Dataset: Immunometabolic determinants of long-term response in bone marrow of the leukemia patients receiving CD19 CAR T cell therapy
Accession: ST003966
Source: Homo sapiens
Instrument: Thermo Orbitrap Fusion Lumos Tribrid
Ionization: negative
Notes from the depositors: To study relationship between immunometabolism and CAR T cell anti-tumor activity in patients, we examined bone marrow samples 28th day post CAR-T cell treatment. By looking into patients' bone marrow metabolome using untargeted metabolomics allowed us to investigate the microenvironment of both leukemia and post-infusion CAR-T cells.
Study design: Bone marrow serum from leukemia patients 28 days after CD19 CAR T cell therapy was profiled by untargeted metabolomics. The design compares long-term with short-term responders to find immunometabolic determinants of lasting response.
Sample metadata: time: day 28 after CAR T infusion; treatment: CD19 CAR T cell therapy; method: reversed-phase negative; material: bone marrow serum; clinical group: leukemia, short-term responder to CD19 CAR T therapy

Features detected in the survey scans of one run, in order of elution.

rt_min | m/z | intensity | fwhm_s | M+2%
13.10 | 146.9612 | 6.4e5 | 11 | -
13.10 | 539.8037 | 4.8e5 | 4 | -
13.10 | 304.9142 | 4.3e5 | 5 | -
13.10 | 390.8728 | 2.7e5 | 12 | -
13.11 | 772.2143 | 5.6e5 | 8 | -
13.11 | 382.8089 | 4.3e5 | 7 | -
13.11 | 860.1714 | 3.6e5 | 12 | -
13.11 | 921.1437 | 2.8e5 | 5 | -
13.11 | 188.9979 | 2.3e5 | 14 | -
13.11 | 355.0200 | 2.2e5 | 16 | -
13.12 | 773.2136 | 7.6e5 | 8 | 17
13.12 | 465.0184 | 2.1e5 | 13 | -
13.13 | 616.3626 | 3.4e5 | 8 | -
13.13 | 825.5484 | 3.4e5 | 15 | -
13.13 | 1184.5951 | 3.1e5 | 9 | -
13.13 | 178.2943 | 2.9e5 | 17 | -
13.14 | 670.2896 | 1.4e6 | 10 | -
13.14 | 343.9948 | 1.3e6 | 27 | -
13.14 | 806.5821 | 3.9e5 | 17 | -
13.14 | 273.0166 | 2.5e5 | 14 | -
13.14 | 757.2451 | 2.3e5 | 11 | -
13.14 | 1092.5832 | 2.3e5 | 4 | -
13.15 | 553.3263 | 3.9e5 | 16 | -
13.15 | 352.8655 | 3.8e5 | 12 | -
13.15 | 189.9316 | 3.3e5 | 29 | -
13.15 | 351.8675 | 2.9e5 | 13 | -
13.15 | 383.0144 | 2.2e5 | 16 | -
13.16 | 642.2568 | 8.1e5 | 11 | -
13.16 | 583.2337 | 7.4e5 | 11 | -
13.16 | 859.1728 | 3.2e5 | 12 | -
13.16 | 1002.6535 | 2.5e5 | 8 | -
13.17 | 711.2429 | 1.1e6 | 11 | -
13.17 | 800.5451 | 8.3e5 | 11 | -
13.17 | 776.5453 | 7.2e5 | 14 | 26
13.17 | 856.6074 | 6.7e5 | 14 | -
13.17 | 582.2355 | 3.8e5 | 14 | -
13.17 | 719.5351 | 3.7e5 | 11 | -
13.17 | 1165.6209 | 3.4e5 | 6 | -
13.17 | 1183.5941 | 3.2e5 | 8 | -
13.17 | 1185.5925 | 3.1e5 | 7 | -
13.17 | 687.5452 | 2.9e5 | 12 | -
13.17 | 770.5705 | 2.8e5 | 12 | -
13.17 | 1025.6348 | 2.7e5 | 9 | -
13.17 | 533.3037 | 2.6e5 | 11 | -
13.17 | 597.0187 | 2.3e5 | 6 | -
13.17 | 329.1607 | 2.3e5 | 13 | -
13.17 | 756.2471 | 2.3e5 | 12 | -
13.17 | 135.0858 | 2.3e5 | 11 | -
13.17 | 287.1136 | 2.3e5 | 9 | -
13.17 | 259.1186 | 2.1e5 | 12 | -
13.17 | 298.9953 | 2.0e5 | 8 | -
13.18 | 747.5661 | 1.3e6 | 13 | -
13.18 | 850.5605 | 1.1e6 | 15 | -
13.18 | 742.5398 | 9.6e5 | 13 | -
13.18 | 745.5516 | 8.8e5 | 13 | -
13.18 | 710.2440 | 7.7e5 | 12 | -
13.18 | 481.2578 | 7.4e5 | 9 | -
13.18 | 1103.6507 | 7.2e5 | 7 | -
13.18 | 824.5456 | 6.7e5 | 11 | -
13.18 | 1138.5873 | 5.9e5 | 8 | -
13.18 | 1297.8927 | 5.8e5 | 8 | 56
13.18 | 682.2616 | 4.2e5 | 8 | -
13.18 | 135.0825 | 3.7e5 | 9 | -
13.18 | 762.5083 | 3.6e5 | 15 | -
13.18 | 584.3573 | 3.5e5 | 12 | -
13.18 | 245.1030 | 3.4e5 | 15 | -
13.18 | 870.5476 | 3.1e5 | 9 | -
13.18 | 145.9417 | 2.8e5 | 28 | -
13.18 | 324.8707 | 2.6e5 | 12 | -
13.18 | 1137.5884 | 2.5e5 | 6 | -
13.18 | 738.2761 | 2.5e5 | 11 | -
13.18 | 115.0746 | 2.3e5 | 7 | -
13.18 | 143.0714 | 2.2e5 | 19 | -
13.18 | 437.0239 | 2.2e5 | 13 | -
13.18 | 876.5760 | 2.2e5 | 9 | -
13.18 | 1325.9224 | 2.1e5 | 7 | -
13.18 | 229.9372 | 2.1e5 | 13 | -
13.18 | 802.1941 | 2.0e5 | 8 | -
13.19 | 727.2649 | 9.0e5 | 9 | 16
13.19 | 173.0455 | 6.4e5 | 16 | -
13.19 | 744.5535 | 3.8e5 | 12 | -
13.19 | 810.5663 | 2.3e5 | 16 | -
13.19 | 333.0178 | 2.1e5 | 17 | -
13.20 | 612.2617 | 1.1e6 | 12 | -
13.20 | 215.0924 | 3.5e5 | 16 | -
13.20 | 232.9320 | 3.4e5 | 20 | -
13.20 | 590.3471 | 2.6e5 | 16 | -
13.21 | 609.3219 | 1.2e6 | 11 | -
13.21 | 681.2592 | 7.9e5 | 8 | -
13.21 | 464.3149 | 4.2e5 | 9 | -
13.21 | 231.0874 | 3.5e5 | 19 | -
13.21 | 749.2467 | 3.3e5 | 8 | -
13.21 | 773.5822 | 3.1e5 | 12 | -
13.21 | 508.3413 | 3.0e5 | 10 | -
13.21 | 654.3122 | 2.8e5 | 13 | -
13.21 | 457.2370 | 2.6e5 | 10 | -
13.21 | 774.5305 | 2.5e5 | 13 | -
13.21 | 855.6599 | 2.4e5 | 11 | -
13.21 | 323.8728 | 2.2e5 | 13 | -
13.21 | 409.2361 | 2.1e5 | 10 | -
